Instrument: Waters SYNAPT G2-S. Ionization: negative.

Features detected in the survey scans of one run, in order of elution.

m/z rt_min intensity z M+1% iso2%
146.935 0.37 6.3e2 - - -
355.084 0.76 1.8e3 - - -
127.051 0.85 1.3e3 - - -
180.032 0.85 1.2e3 - - -
138.020 0.90 7.5e2 - - -
292.955 0.98 9.6e2 - - -
403.004 0.98 6.7e2 - - -
152.894 0.98 5.7e2 - - -
180.911 0.98 4.9e2 - - -
347.941 1.04 1.9e3 - - -
151.025 1.04 1.9e3 - - -
148.039 1.04 1.9e3 - - -
457.932 1.04 1.7e3 - - -
363.876 1.04 1.4e3 - - -
228.938 1.04 1.3e3 - - -
463.979 1.04 7.3e2 - - -
424.967 1.04 7.0e2 - - -
370.898 1.04 6.0e2 - - -
590.913 1.04 5.8e2 - - -
280.986 1.10 1.6e3 - - -
408.992 1.10 1.5e3 - - -
213.000 1.10 1.3e3 - - -
160.061 1.10 1.2e3 - - -
270.107 1.10 1.2e3 - - -
253.081 1.10 1.0e3 - - -
248.966 1.10 7.9e2 - - -
173.056 1.10 6.9e2 - - -
199.940 1.10 5.4e2 - - -
446.023 1.10 5.1e2 - - -
110.024 1.18 1.7e3 - - -
141.019 1.18 8.9e2 - - -
277.079 1.18 7.8e2 - - -
284.085 1.18 7.4e2 - - -
418.022 1.18 6.8e2 - - -
534.060 1.18 6.5e2 - - -
218.101 1.18 4.5e2 - - -
276.997 1.18 3.9e2 - - -
242.064 1.18 3.2e2 - - -
117.019 1.24 1.5e3 - - -
216.086 1.24 1.3e3 - - -
